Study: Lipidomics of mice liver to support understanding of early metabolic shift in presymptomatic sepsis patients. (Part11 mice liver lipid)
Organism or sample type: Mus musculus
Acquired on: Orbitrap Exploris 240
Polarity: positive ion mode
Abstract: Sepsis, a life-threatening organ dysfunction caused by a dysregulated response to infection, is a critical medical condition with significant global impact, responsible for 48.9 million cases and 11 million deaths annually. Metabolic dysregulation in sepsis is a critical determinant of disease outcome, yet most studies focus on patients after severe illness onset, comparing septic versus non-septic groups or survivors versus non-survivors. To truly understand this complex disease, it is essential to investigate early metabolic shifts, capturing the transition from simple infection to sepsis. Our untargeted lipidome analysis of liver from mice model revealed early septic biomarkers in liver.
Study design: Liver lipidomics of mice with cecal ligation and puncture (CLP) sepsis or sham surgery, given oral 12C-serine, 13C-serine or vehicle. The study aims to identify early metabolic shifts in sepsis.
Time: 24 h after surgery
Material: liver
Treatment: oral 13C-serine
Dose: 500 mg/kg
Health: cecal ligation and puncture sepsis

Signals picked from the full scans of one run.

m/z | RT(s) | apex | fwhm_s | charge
526.314 | 89 | 7.5e5 | 3 | 1
502.291 | 89 | 4.5e5 | 3 | -
240.096 | 89 | 3.8e5 | 30 | -
368.352 | 89 | 1.8e6 | 3 | 1
431.068 | 90 | 5.0e5 | 4 | 1
387.205 | 90 | 2.9e5 | 3 | -
540.124 | 91 | 3.6e6 | 4 | 1
568.155 | 91 | 1.9e6 | 4 | 1
505.087 | 91 | 1.5e6 | 4 | 1
548.371 | 91 | 4.9e5 | 4 | 1
561.053 | 91 | 4.6e5 | 3 | 1
324.290 | 91 | 3.8e5 | 3 | -
545.079 | 91 | 4.1e5 | 3 | 1
412.378 | 93 | 4.6e5 | 3 | 1
355.070 | 93 | 3.8e6 | 4 | 1
654.332 | 93 | 3.1e6 | 3 | 1
710.394 | 93 | 1.5e6 | 3 | 1
682.363 | 93 | 1.4e6 | 3 | 1
373.081 | 93 | 8.9e5 | 3 | 1
637.305 | 93 | 8.9e5 | 3 | 1
696.379 | 93 | 3.4e5 | 3 | 1
595.137 | 94 | 3.3e5 | 3 | 1
482.361 | 95 | 3.0e5 | 5 | 1
510.356 | 95 | 1.4e6 | 4 | 1
259.206 | 98 | 1.2e6 | 4 | 1
219.174 | 99 | 3.9e5 | 5 | -
504.390 | 100 | 3.8e5 | 3 | 1
468.308 | 100 | 3.7e5 | 4 | 1
568.155 | 102 | 9.8e5 | 6 | 1
523.097 | 103 | 1.7e6 | 6 | 1
505.087 | 103 | 1.7e6 | 4 | 1
540.124 | 103 | 1.6e6 | 3 | 1
429.089 | 103 | 3.8e5 | 7 | 1
561.053 | 103 | 3.2e5 | 5 | 1
650.439 | 103 | 8.3e5 | 7 | 1
355.070 | 106 | 7.0e5 | 7 | 1
358.368 | 109 | 1.3e6 | 4 | 1
382.368 | 109 | 9.8e5 | 4 | 1
373.081 | 109 | 3.4e5 | 5 | 1
521.118 | 109 | 3.3e5 | 4 | 1
300.290 | 109 | 4.4e5 | 3 | 1
428.374 | 111 | 4.1e5 | 5 | 1
523.097 | 112 | 3.3e6 | 4 | 1
568.155 | 112 | 1.1e6 | 4 | 1
540.124 | 112 | 8.8e5 | 4 | 1
561.053 | 112 | 3.5e5 | 4 | 1
546.353 | 114 | 1.1e6 | 4 | 1
608.324 | 114 | 4.9e5 | 5 | 1
662.322 | 114 | 4.7e5 | 3 | 1
427.303 | 115 | 5.7e5 | 4 | 1
387.310 | 115 | 3.0e5 | 4 | 1
300.145 | 115 | 3.4e5 | 31 | -
454.389 | 115 | 3.3e5 | 4 | -
286.229 | 117 | 1.8e6 | 2 | -
255.211 | 117 | 1.3e6 | 2 | -
269.226 | 118 | 3.2e6 | 3 | -
523.097 | 118 | 2.1e6 | 3 | -
298.347 | 118 | 2.1e6 | 3 | -
429.089 | 119 | 1.8e6 | 6 | -
285.010 | 119 | 3.8e6 | 4 | -
581.189 | 119 | 2.8e6 | 4 | -
503.108 | 119 | 2.6e6 | 5 | -
341.054 | 119 | 2.1e6 | 5 | -
267.000 | 119 | 2.1e6 | 4 | -
580.191 | 119 | 1.4e6 | 6 | -
227.449 | 120 | 2.1e6 | 5 | -
207.033 | 120 | 1.7e6 | 6 | -
248.059 | 121 | 3.4e6 | 5 | -
227.022 | 121 | 3.0e6 | 5 | -
268.978 | 121 | 2.0e6 | 4 | -
284.331 | 122 | 3.8e6 | 4 | -
570.190 | 122 | 1.7e6 | 2 | -
518.369 | 123 | 1.2e6 | 3 | -
285.221 | 124 | 6.8e5 | 3 | -
523.097 | 124 | 1.2e6 | 3 | -
540.123 | 124 | 1.1e6 | 3 | 1
568.156 | 124 | 7.3e5 | 3 | -
599.114 | 124 | 5.6e5 | 3 | 1
525.095 | 124 | 3.9e5 | 3 | -
614.143 | 125 | 2.0e6 | 7 | 1
597.116 | 125 | 9.4e5 | 5 | -
598.117 | 125 | 6.3e5 | 3 | -
282.905 | 125 | 3.8e5 | 5 | -
561.053 | 125 | 3.3e5 | 3 | -
715.608 | 128 | 9.7e5 | 6 | -
707.503 | 129 | 2.5e6 | 5 | 1
483.226 | 129 | 1.1e6 | 5 | 1
797.475 | 129 | 7.9e5 | 4 | 1
683.543 | 129 | 5.1e5 | 3 | 1
399.259 | 129 | 4.8e5 | 4 | 1
769.472 | 129 | 4.4e5 | 3 | 1
371.240 | 129 | 4.4e5 | 6 | -
480.157 | 129 | 3.6e5 | 8 | -
369.240 | 129 | 3.5e5 | 5 | -
712.589 | 129 | 3.1e5 | 4 | -
415.237 | 130 | 4.1e6 | 5 | 1
685.577 | 130 | 2.7e6 | 4 | -
690.532 | 130 | 2.1e6 | 5 | -
685.520 | 130 | 1.3e6 | 3 | 1
713.511 | 130 | 1.1e6 | 3 | 1
313.274 | 130 | 1.0e6 | 4 | 1
735.485 | 130 | 9.1e5 | 3 | 1
331.284 | 130 | 8.0e5 | 4 | -
499.189 | 130 | 7.0e5 | 5 | 1
373.081 | 130 | 6.1e5 | 4 | 1
515.397 | 130 | 6.0e5 | 3 | -
706.506 | 130 | 4.4e5 | 5 | -
401.247 | 130 | 4.3e5 | 6 | 1
729.536 | 130 | 3.6e5 | 4 | 1
762.504 | 130 | 3.6e5 | 3 | 1
875.472 | 130 | 3.3e5 | 4 | 1
815.477 | 130 | 3.2e5 | 5 | 1
437.219 | 130 | 2.9e5 | 5 | -
447.099 | 130 | 2.1e6 | 4 | 1
690.472 | 130 | 7.7e5 | 5 | 1
429.089 | 130 | 6.9e5 | 5 | 1
567.176 | 130 | 3.7e5 | 5 | 1
241.074 | 130 | 3.5e5 | 4 | -
538.387 | 130 | 3.3e5 | 4 | 1
791.453 | 130 | 3.2e5 | 5 | 1
714.472 | 130 | 2.9e5 | 5 | 1
714.605 | 131 | 2.3e6 | 6 | -
728.622 | 131 | 5.7e5 | 6 | 1
742.637 | 132 | 1.4e6 | 6 | 1
713.611 | 132 | 4.5e5 | 6 | -
741.640 | 132 | 3.5e5 | 6 | -
597.116 | 132 | 9.7e5 | 4 | 1
408.308 | 132 | 5.7e5 | 3 | 1
431.384 | 133 | 1.0e6 | 4 | 1
459.416 | 133 | 7.3e5 | 3 | 1
228.196 | 133 | 6.9e5 | 4 | 1
445.400 | 133 | 4.8e5 | 3 | 1
476.217 | 134 | 2.4e6 | 4 | 1
448.185 | 134 | 1.8e6 | 4 | 1
505.087 | 134 | 7.7e5 | 5 | 1
375.096 | 134 | 4.9e5 | 5 | 1
431.159 | 134 | 4.0e5 | 3 | 1
300.145 | 134 | 3.5e5 | 48 | -
617.398 | 134 | 9.8e5 | 4 | 1
690.141 | 135 | 1.7e6 | 5 | 1
718.172 | 135 | 1.0e6 | 4 | 1
568.155 | 136 | 1.6e6 | 5 | 1
561.053 | 136 | 5.7e5 | 5 | 1
545.079 | 136 | 3.6e5 | 6 | 1
540.124 | 136 | 3.9e6 | 5 | 1
523.097 | 136 | 3.0e6 | 5 | 1
582.172 | 136 | 3.1e5 | 5 | 1
445.120 | 138 | 9.7e5 | 5 | 1
494.173 | 138 | 3.2e5 | 4 | 1
538.387 | 139 | 6.8e5 | 6 | 1
725.278 | 139 | 4.2e5 | 3 | 1
623.063 | 140 | 4.3e5 | 3 | 1
480.157 | 140 | 1.8e6 | 5 | 1
463.131 | 140 | 1.7e6 | 5 | 1
547.083 | 140 | 8.2e5 | 4 | 1
424.415 | 140 | 6.1e5 | 5 | 1
519.139 | 141 | 2.9e6 | 5 | 1
704.193 | 141 | 1.0e6 | 5 | 1
587.388 | 142 | 7.1e5 | 5 | 1
597.116 | 143 | 1.1e6 | 5 | 1
579.106 | 143 | 5.5e5 | 6 | 1
643.414 | 144 | 2.8e6 | 7 | 1
690.141 | 144 | 1.6e6 | 3 | 1
447.099 | 144 | 3.7e6 | 5 | 1
538.150 | 144 | 1.1e6 | 5 | -
718.172 | 144 | 6.9e5 | 3 | 1
610.239 | 144 | 3.1e5 | 3 | 1
746.203 | 144 | 2.8e5 | 3 | 1
596.223 | 145 | 1.1e6 | 4 | 1
297.082 | 145 | 1.0e6 | 5 | -
431.384 | 145 | 8.4e5 | 3 | 1
539.147 | 145 | 7.6e5 | 5 | -
299.062 | 145 | 7.5e5 | 4 | -
357.049 | 145 | 4.6e5 | 4 | 1
568.192 | 145 | 2.9e5 | 4 | 1
559.131 | 145 | 1.6e6 | 4 | 1
575.105 | 145 | 1.1e6 | 4 | 1
459.416 | 145 | 5.7e5 | 3 | 1
228.196 | 145 | 5.0e5 | 4 | 1
496.340 | 145 | 3.1e5 | 5 | 1
484.436 | 148 | 3.0e5 | 4 | 1
282.905 | 148 | 3.2e5 | 39 | -
601.403 | 149 | 4.5e5 | 4 | 1
704.193 | 149 | 4.6e5 | 5 | 1
614.143 | 152 | 1.0e6 | 5 | 1
597.116 | 152 | 7.3e5 | 5 | 1
547.403 | 154 | 3.7e5 | 4 | 1
469.081 | 155 | 3.6e6 | 4 | 1
447.099 | 155 | 3.5e6 | 5 | 1
429.089 | 155 | 2.2e6 | 5 | 1
464.126 | 155 | 1.9e6 | 5 | 1
485.055 | 155 | 1.0e6 | 5 | 1
704.193 | 158 | 3.8e5 | 5 | 1
627.419 | 158 | 3.7e6 | 5 | 1
519.139 | 158 | 7.6e5 | 5 | 1
410.399 | 158 | 5.8e5 | 4 | 1
328.321 | 160 | 2.9e5 | 4 | 1
582.208 | 166 | 9.1e5 | 5 | 1
519.139 | 167 | 7.9e5 | 5 | 1
559.132 | 167 | 3.7e5 | 5 | 1
343.263 | 168 | 4.6e5 | 5 | 1
614.142 | 171 | 4.4e5 | 3 | 1
655.206 | 173 | 3.0e6 | 6 | -
297.083 | 174 | 4.1e6 | 5 | -
268.978 | 174 | 3.6e6 | 4 | -
227.022 | 174 | 2.9e6 | 4 | -
227.448 | 174 | 2.5e6 | 5 | -
207.032 | 174 | 2.2e6 | 5 | -
672.204 | 174 | 2.2e6 | 7 | -
315.093 | 174 | 1.6e6 | 5 | -
375.096 | 175 | 2.7e6 | 3 | -
577.126 | 175 | 2.6e6 | 5 | -
227.453 | 175 | 1.9e6 | 4 | -
643.210 | 176 | 3.9e6 | 6 | 1
766.157 | 179 | 4.8e5 | 3 | -
674.238 | 179 | 3.8e5 | 3 | -
224.128 | 179 | 8.5e5 | 44 | -
443.268 | 180 | 5.0e5 | 3 | -
642.174 | 181 | 7.9e5 | 4 | 1
579.106 | 181 | 6.4e5 | 3 | 1
371.240 | 181 | 4.8e5 | 5 | -
597.116 | 181 | 4.3e5 | 5 | -
614.142 | 181 | 3.8e6 | 5 | 1
515.329 | 181 | 5.3e5 | 3 | -
588.418 | 181 | 5.0e5 | 4 | -
560.386 | 181 | 3.2e5 | 3 | -
705.194 | 181 | 2.9e5 | 3 | 1
704.192 | 182 | 3.7e5 | 3 | -
350.892 | 184 | 3.1e5 | 8 | -
688.161 | 185 | 1.3e6 | 5 | 1
671.134 | 185 | 9.3e5 | 4 | 1
319.263 | 185 | 8.6e5 | 3 | 1
792.191 | 186 | 3.7e5 | 4 | 1
764.159 | 187 | 1.2e6 | 4 | 1
591.462 | 187 | 7.3e5 | 3 | 1
527.221 | 187 | 4.4e5 | 6 | 1
501.227 | 187 | 2.9e5 | 6 | -
511.256 | 187 | 1.2e6 | 6 | 1
847.515 | 187 | 3.1e5 | 5 | -
875.519 | 187 | 3.1e5 | 5 | 1
848.518 | 187 | 3.1e5 | 5 | 1
443.268 | 188 | 3.6e6 | 6 | 1
739.606 | 188 | 2.3e6 | 3 | 1
769.575 | 188 | 1.7e6 | 3 | 1
741.582 | 188 | 1.3e6 | 3 | 1
791.547 | 188 | 9.8e5 | 4 | 1
397.272 | 188 | 8.2e5 | 4 | 1
371.241 | 188 | 8.0e5 | 5 | 1
853.539 | 188 | 6.6e5 | 5 | 1
557.444 | 188 | 6.2e5 | 3 | -
427.291 | 188 | 5.1e5 | 5 | 1
429.279 | 188 | 5.1e5 | 6 | 1
768.579 | 188 | 4.1e5 | 3 | -
818.565 | 188 | 3.8e5 | 3 | 1
785.598 | 188 | 3.7e5 | 3 | 1
825.534 | 188 | 3.6e5 | 3 | 1
376.342 | 188 | 3.3e5 | 3 | -
741.640 | 189 | 2.4e6 | 4 | -
763.566 | 189 | 2.4e6 | 5 | 1
746.595 | 189 | 1.9e6 | 5 | -
359.316 | 189 | 1.6e6 | 4 | 1
341.305 | 189 | 1.2e6 | 4 | 1
770.535 | 189 | 7.4e5 | 3 | 1
762.569 | 189 | 4.1e5 | 5 | -
331.248 | 189 | 3.4e5 | 5 | -
780.517 | 189 | 3.3e5 | 4 | 1
453.253 | 189 | 3.0e5 | 3 | -
690.137 | 189 | 6.2e5 | 3 | 1
357.049 | 189 | 4.3e5 | 4 | 1
373.081 | 189 | 3.7e5 | 6 | 1
236.168 | 189 | 3.3e5 | 6 | -
770.668 | 190 | 1.7e6 | 5 | 1
798.699 | 190 | 1.3e6 | 6 | 1
784.684 | 190 | 5.2e5 | 5 | 1
769.672 | 190 | 4.2e5 | 5 | -
797.703 | 190 | 3.5e5 | 5 | -
480.405 | 191 | 4.9e5 | 3 | 1
336.326 | 191 | 3.6e5 | 5 | -
424.342 | 191 | 3.5e5 | 3 | -
642.174 | 191 | 1.8e6 | 3 | 1
597.116 | 191 | 9.6e5 | 5 | 1
579.105 | 191 | 6.3e5 | 10 | 1
656.191 | 191 | 4.1e5 | 5 | 1
772.463 | 191 | 3.0e5 | 3 | -
593.158 | 192 | 2.8e6 | 5 | 1
716.401 | 192 | 3.1e5 | 3 | -
505.177 | 193 | 2.7e6 | 4 | 1
449.115 | 193 | 2.3e6 | 3 | 1
564.251 | 193 | 1.3e6 | 3 | 1
359.028 | 193 | 6.2e5 | 4 | 1
543.133 | 193 | 5.0e5 | 3 | -
462.147 | 193 | 2.9e5 | 3 | -
281.053 | 193 | 2.9e5 | 5 | -
814.558 | 193 | 2.8e5 | 8 | 1
658.202 | 194 | 1.4e6 | 3 | 1
635.128 | 194 | 8.4e5 | 4 | 1
686.235 | 194 | 6.5e5 | 3 | 1
672.218 | 194 | 4.3e5 | 3 | -
651.099 | 194 | 4.2e5 | 3 | -
537.149 | 195 | 1.3e6 | 4 | -
391.284 | 195 | 7.5e5 | 4 | -
538.149 | 195 | 7.2e5 | 4 | -
464.374 | 195 | 6.4e5 | 3 | 1
413.266 | 195 | 5.1e5 | 4 | -
436.343 | 195 | 3.6e5 | 3 | -
203.081 | 195 | 3.1e5 | 5 | -
575.105 | 195 | 3.2e6 | 4 | 1
596.223 | 195 | 1.8e6 | 4 | 1
415.037 | 195 | 1.4e6 | 4 | 1
621.102 | 195 | 5.5e5 | 3 | 1
539.147 | 195 | 5.5e5 | 5 | 1
580.192 | 195 | 3.9e5 | 3 | 1
282.905 | 195 | 3.4e5 | 31 | -
536.165 | 195 | 3.1e5 | 3 | -
524.130 | 196 | 3.2e6 | 3 | 1
507.103 | 196 | 2.3e6 | 3 | 1
778.211 | 196 | 2.2e6 | 3 | 1
431.068 | 196 | 7.9e5 | 5 | 1
505.086 | 196 | 4.9e5 | 5 | 1
521.118 | 197 | 3.6e6 | 3 | 1
611.168 | 197 | 3.6e6 | 4 | 1
568.192 | 197 | 2.4e6 | 3 | 1
299.062 | 197 | 5.0e5 | 5 | -
642.209 | 197 | 3.3e5 | 5 | -
633.190 | 197 | 3.1e5 | 4 | -
552.161 | 197 | 2.9e5 | 3 | -
633.150 | 197 | 1.2e6 | 5 | 1
649.124 | 197 | 1.1e6 | 5 | 1
684.257 | 197 | 5.5e5 | 6 | -
764.159 | 197 | 5.0e5 | 3 | 1
685.259 | 197 | 4.8e5 | 5 | 1
653.124 | 197 | 2.9e5 | 7 | -
688.161 | 198 | 1.1e6 | 4 | 1
444.405 | 199 | 3.7e6 | 3 | 1
259.190 | 199 | 3.3e6 | 3 | 1
416.374 | 199 | 2.8e6 | 4 | 1
409.271 | 199 | 1.6e6 | 4 | 1
430.389 | 199 | 1.2e6 | 4 | 1
241.180 | 199 | 6.9e5 | 4 | 1
388.342 | 199 | 5.8e5 | 3 | 1
763.606 | 199 | 3.6e5 | 3 | 1
594.159 | 200 | 1.0e6 | 5 | -
595.156 | 200 | 7.0e5 | 5 | 1
524.130 | 203 | 3.8e5 | 4 | 1
778.211 | 203 | 1.1e6 | 5 | 1
452.446 | 203 | 4.3e5 | 4 | 1
297.082 | 205 | 3.9e6 | 3 | -
355.070 | 205 | 2.4e6 | 4 | 1
506.209 | 205 | 1.3e6 | 4 | 1
461.151 | 205 | 1.2e6 | 3 | 1
298.082 | 205 | 8.9e5 | 3 | -
499.107 | 205 | 6.1e5 | 4 | 1
482.172 | 205 | 5.8e5 | 3 | 1
299.078 | 205 | 4.5e5 | 4 | -
221.084 | 205 | 4.4e5 | 4 | -
239.095 | 205 | 4.3e5 | 3 | -
483.133 | 205 | 3.6e5 | 3 | 1
375.095 | 205 | 2.8e5 | 3 | -
431.068 | 206 | 3.9e6 | 3 | 1
633.149 | 206 | 2.5e6 | 3 | -
649.124 | 206 | 1.8e6 | 3 | 1
299.062 | 206 | 1.8e6 | 4 | -
634.149 | 206 | 1.7e6 | 3 | 1
611.168 | 206 | 1.6e6 | 3 | 1
684.257 | 206 | 1.2e6 | 4 | 1
281.051 | 206 | 5.5e5 | 5 | 1
447.099 | 206 | 5.4e5 | 4 | 1
415.037 | 206 | 4.1e5 | 3 | 1
300.061 | 206 | 3.7e5 | 4 | -
642.209 | 206 | 2.9e5 | 3 | 1
521.118 | 206 | 3.4e6 | 4 | 1
723.588 | 206 | 2.2e6 | 4 | 1
362.298 | 206 | 1.9e6 | 4 | 2
670.242 | 206 | 1.8e6 | 4 | 1
429.089 | 206 | 1.2e6 | 3 | 1
503.107 | 206 | 7.2e5 | 4 | 1
566.176 | 206 | 3.8e5 | 4 | -
630.174 | 207 | 3.8e6 | 3 | 1
635.128 | 207 | 1.1e6 | 3 | 1
672.219 | 207 | 7.7e5 | 3 | -
651.101 | 207 | 7.0e5 | 3 | 1
595.136 | 207 | 6.6e5 | 3 | -
673.219 | 207 | 6.1e5 | 3 | -
596.135 | 207 | 4.6e5 | 3 | -
674.218 | 207 | 4.3e5 | 3 | -
640.231 | 207 | 3.9e5 | 4 | 1
597.132 | 207 | 3.4e5 | 4 | 1
686.237 | 207 | 3.2e5 | 3 | -
658.202 | 208 | 3.1e6 | 3 | 1
490.425 | 208 | 3.5e5 | 5 | 1
690.138 | 211 | 3.3e5 | 3 | -
655.450 | 212 | 3.5e5 | 5 | 1
473.318 | 212 | 7.6e5 | 3 | 1
546.407 | 213 | 8.6e5 | 5 | 1
368.425 | 213 | 8.5e5 | 4 | 1
300.145 | 213 | 3.8e5 | 42 | -
299.062 | 214 | 3.3e6 | 5 | -
580.192 | 214 | 2.4e6 | 3 | 1
223.064 | 214 | 1.7e6 | 5 | -
559.074 | 214 | 1.3e6 | 3 | 1
